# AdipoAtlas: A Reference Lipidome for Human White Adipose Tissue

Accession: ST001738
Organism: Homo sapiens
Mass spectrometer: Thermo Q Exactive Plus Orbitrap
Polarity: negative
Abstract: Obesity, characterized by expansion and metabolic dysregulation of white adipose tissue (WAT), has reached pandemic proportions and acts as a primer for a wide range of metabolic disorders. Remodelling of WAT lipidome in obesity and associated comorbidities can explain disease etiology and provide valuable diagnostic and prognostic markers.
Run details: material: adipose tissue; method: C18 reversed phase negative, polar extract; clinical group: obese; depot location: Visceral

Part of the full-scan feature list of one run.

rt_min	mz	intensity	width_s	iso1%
27.61	824.746	1.2e5	8	28
27.61	700.744	8.4e4	5	-
27.61	830.702	6.1e4	7	-
27.61	663.802	5.5e4	7	-
27.61	1022.690	5.0e4	5	-
27.61	680.772	4.4e4	9	-
27.62	542.799	3.5e5	9	-
27.62	694.788	2.0e5	8	23
27.62	174.960	1.5e5	8	-
27.62	612.784	1.3e5	9	-
27.62	130.966	1.1e5	7	-
27.62	768.732	1.1e5	8	-
27.62	322.887	1.1e5	10	-
27.62	312.903	8.5e4	10	-
27.62	636.810	6.7e4	7	-
27.62	177.952	5.2e4	11	-
27.62	324.882	5.2e4	9	-
27.62	598.824	4.3e4	7	-
27.62	499.851	4.2e4	5	-
27.62	766.768	4.1e4	8	-
27.63	175.959	8.7e5	12	-
27.63	166.841	2.6e5	18	-
27.63	570.786	2.4e5	8	-
27.63	176.952	1.7e5	13	-
27.63	544.797	1.4e5	9	-
27.63	199.866	1.4e5	16	-
27.63	187.839	1.2e5	15	-
27.63	338.693	1.2e5	17	-
27.63	740.744	1.0e5	8	-
27.63	836.719	9.7e4	7	-
27.63	482.827	7.8e4	11	-
27.63	568.822	7.2e4	8	-
27.63	674.755	6.9e4	7	-
27.63	742.743	6.7e4	7	-
27.63	420.796	5.4e4	9	-
27.63	284.891	4.7e4	10	-
27.63	870.702	4.6e4	8	-
27.63	243.856	4.5e4	15	-
27.63	319.889	4.5e4	6	-
27.63	724.770	4.5e4	7	-
27.63	723.772	4.5e4	10	-
27.63	658.780	4.5e4	9	-
27.64	100.905	1.1e6	3	-
27.64	155.877	2.1e5	15	-
27.64	144.894	1.5e5	54	-
27.64	118.966	7.5e4	16	-
27.64	486.785	5.8e4	19	-
27.64	123.902	5.6e4	14	-
27.64	157.875	5.4e4	12	-
27.64	1028.646	4.4e4	7	-
27.65	310.870	4.3e5	11	-
27.65	176.960	3.2e5	12	-
27.65	168.838	1.8e5	18	-
27.65	672.757	1.2e5	8	-
27.65	212.827	1.0e5	14	-
27.65	175.031	4.2e4	17	-
27.66	100.904	7.5e5	3	-
27.66	412.841	5.6e5	11	10
27.66	166.839	5.5e5	19	-
27.66	142.896	3.9e5	2	-
27.66	226.918	2.7e5	31	-
27.66	197.868	1.7e5	13	-
27.66	130.966	1.1e5	6	-
27.66	462.834	8.3e4	8	-
27.66	368.851	7.0e4	9	-
27.66	656.784	6.2e4	9	-
27.66	550.814	5.6e4	10	-
27.66	318.852	4.5e4	13	-
27.66	201.865	4.1e4	12	-
27.66	802.714	4.1e4	6	-
27.67	206.834	1.2e6	20	2
27.67	328.880	5.6e5	10	-
27.67	154.924	4.0e5	7	-
27.67	210.829	3.4e5	18	-
27.67	252.822	3.1e5	20	-
27.67	330.877	3.0e5	10	16
27.67	180.912	2.0e5	35	-
27.67	458.838	1.7e5	9	-
27.67	240.892	1.3e5	18	-
27.67	460.835	1.1e5	7	-
27.67	526.826	1.0e5	7	-
27.67	587.797	9.9e4	10	54
27.67	396.868	9.4e4	9	-
27.67	438.805	9.1e4	10	-
27.67	418.798	8.0e4	14	-
27.67	314.900	5.8e4	13	-
27.67	548.756	5.8e4	10	-
27.67	528.822	5.4e4	11	-
27.67	616.743	5.2e4	10	-
27.67	530.821	4.2e4	10	-
27.67	543.802	4.2e4	7	-
27.68	320.849	4.6e4	13	-
27.68	717.754	4.6e4	6	-
27.68	154.933	4.1e5	14	-
27.68	254.819	1.1e5	22	-
27.68	440.803	7.3e4	10	-
27.68	398.864	5.9e4	10	-
27.68	595.812	5.0e4	14	-
27.68	376.835	5.0e4	11	-
27.68	241.858	4.2e4	15	-
27.69	110.943	3.6e5	13	-
27.69	238.893	3.3e5	17	-
27.69	250.824	3.1e5	20	-
27.69	352.869	7.9e4	32	-
27.69	222.899	6.8e4	11	-
27.69	695.724	4.3e4	8	-
27.69	374.837	4.2e4	13	-
27.70	260.853	2.0e5	15	-
27.70	200.919	1.9e5	12	17
27.70	655.784	1.2e5	10	-
27.70	330.838	5.3e4	23	-
27.70	657.782	5.3e4	12	-
27.70	697.722	4.5e4	7	-
27.70	329.884	4.4e4	8	-
27.70	400.864	4.0e4	16	-
27.71	100.905	1.0e6	26	-
27.71	216.863	9.8e5	9	-
27.71	218.861	8.7e5	9	-
27.71	112.940	2.2e5	7	16
27.71	262.851	1.8e5	15	-
27.71	527.824	9.1e4	15	-
27.71	354.844	7.2e4	7	-
27.71	459.837	6.0e4	7	-
27.71	266.910	4.7e4	10	-
27.71	356.842	4.0e4	7	-
27.71	568.763	4.0e4	10	-
27.72	142.896	3.8e5	15	-
27.72	198.923	3.2e5	14	-
27.72	156.930	2.4e5	13	19
27.72	457.839	1.2e5	12	-
27.72	161.885	1.0e5	55	-
27.72	436.808	9.7e4	9	-
27.72	126.867	7.2e4	18	-
27.72	551.790	7.2e4	9	49
27.72	174.962	4.1e4	8	-
27.72	566.766	4.1e4	7	-
27.73	132.879	3.1e5	17	-
27.73	284.882	1.9e5	16	-
27.73	593.814	1.1e5	22	-
27.73	549.793	8.6e4	10	-
27.73	352.847	5.7e4	7	-
27.73	567.764	5.0e4	11	-
27.74	435.808	9.7e4	12	-
27.74	189.863	7.2e4	17	-
27.74	335.836	5.4e4	19	-
27.74	463.795	5.2e4	11	-
27.74	326.849	5.0e4	9	-
27.74	327.881	4.6e5	14	-
27.74	282.883	4.3e5	16	-
27.74	125.926	2.3e5	35	-
27.74	525.826	2.1e5	12	-
27.74	329.879	1.7e5	16	-
27.74	333.837	1.3e5	18	-
27.74	505.794	1.1e5	16	-
27.74	635.752	7.0e4	11	-
27.74	565.766	6.0e4	10	-
27.74	144.878	4.8e4	10	-
27.75	176.869	3.4e5	15	-
27.75	153.933	2.1e5	29	-
27.75	350.871	1.6e5	36	-
27.75	503.796	1.3e5	13	-
27.75	288.840	1.2e5	20	-
27.75	633.754	8.1e4	10	-
27.75	191.861	7.0e4	18	-
27.75	454.809	6.7e4	14	-
27.75	356.827	5.9e4	35	-
27.75	324.852	4.6e4	15	-
27.76	178.978	1.1e6	35	-
27.76	220.859	2.0e5	15	-
27.76	197.923	1.9e5	26	-
27.76	202.799	1.4e5	34	-
27.76	397.867	1.3e5	25	-
27.76	155.931	8.8e4	31	-
27.76	130.967	8.7e4	31	-
27.76	437.806	8.4e4	15	-
27.76	105.936	5.6e4	29	-
27.76	328.840	5.3e4	23	-
27.76	290.838	4.9e4	22	-
27.76	146.876	4.1e4	10	-
27.76	264.849	4.0e4	14	-
27.77	395.868	2.8e5	25	-
27.77	550.791	7.7e4	14	-
27.77	174.961	7.5e4	19	-
27.77	161.884	6.2e4	48	-
27.77	169.916	5.9e4	22	-
27.77	190.866	4.9e4	18	-
27.78	223.824	1.4e5	25	-
27.78	199.921	8.9e4	22	-
27.78	160.897	6.9e4	34	-
27.78	188.868	5.4e4	15	-
27.78	373.838	5.1e4	21	-
27.78	531.783	4.1e4	20	-
27.79	102.902	3.8e5	25	-
27.79	163.882	4.4e4	44	-
27.80	210.884	1.0e5	56	-
27.80	548.793	8.9e4	13	-
27.80	452.811	8.3e4	12	-
27.80	176.923	1.9e5	46	-
27.80	159.889	1.2e5	32	-
27.80	220.913	1.1e5	45	-
27.80	127.924	1.0e5	34	-
27.81	203.879	1.2e5	33	-
27.82	225.822	1.1e5	25	-
27.82	205.878	6.6e4	29	-
27.83	222.911	5.3e4	43	-
27.84	401.825	7.3e4	25	-
27.85	132.966	4.1e4	37	-
27.87	465.854	5.4e4	46	-
27.87	375.836	5.3e4	20	-
27.87	257.785	4.9e4	33	-
27.87	159.887	2.7e5	58	-
27.88	112.940	7.3e4	3	-
27.91	259.783	6.2e4	29	-
27.92	463.856	1.2e5	45	-
27.92	212.882	4.0e4	10	-
27.93	112.940	6.8e4	16	-
27.94	161.888	5.2e4	31	-
27.94	174.952	4.5e4	11	-
27.96	132.868	1.1e6	2	-
27.98	441.825	4.3e4	33	-
27.98	469.812	4.2e4	37	-
28.00	162.844	9.0e5	12	-
28.00	424.815	4.1e4	36	-
28.03	238.894	1.1e5	4	-
28.04	142.896	3.3e5	10	-
28.06	531.843	4.6e4	56	-
28.07	142.897	3.2e5	48	-
28.07	265.910	4.9e4	46	-
28.09	164.842	4.7e5	5	-
28.09	271.867	4.7e4	38	-
28.12	339.854	5.1e4	46	-
28.13	226.869	7.1e4	44	-
28.18	100.905	6.5e5	4	-
28.18	272.899	5.4e4	61	-
28.19	333.898	1.7e5	66	-
28.20	100.905	6.2e5	3	-
28.22	288.900	7.3e4	60	-
28.23	335.896	7.9e4	57	-
28.29	216.909	9.7e4	56	-
28.30	100.905	5.6e5	10	-
28.32	202.799	6.5e4	4	-
28.37	100.904	3.8e5	2	-
28.37	401.885	7.1e4	67	-
28.38	178.978	1.1e6	16	-
28.40	202.799	5.8e4	3	-
28.44	202.799	4.9e4	15	-
28.46	100.905	4.9e5	40	-
28.51	112.986	1.2e6	9	-
28.74	164.842	7.4e4	6	-
28.80	164.842	6.1e4	3	-
28.85	164.842	4.9e4	4	-
29.05	206.973	8.4e5	92	-
29.29	167.837	9.4e4	146	-
29.32	198.803	7.4e4	3	-
29.40	206.973	9.8e5	21	-
29.41	198.803	8.4e4	22	-
29.44	169.833	7.4e4	176	-
29.73	198.803	5.4e4	2	-
29.78	198.803	5.9e4	7	-
29.89	198.803	6.3e4	4	-
29.92	198.803	4.6e4	4	-
29.98	198.803	4.0e4	4	-
30.10	198.803	5.4e4	7	-
30.15	198.803	4.5e4	3	-
30.18	198.803	4.1e4	5	-
30.29	198.803	4.4e4	6	-
30.35	198.803	4.4e4	6	-
30.50	198.803	4.3e4	3	-
31.09	198.803	4.2e4	16	-
31.44	150.983	3.4e5	251	-
33.32	134.865	9.7e5	16	-
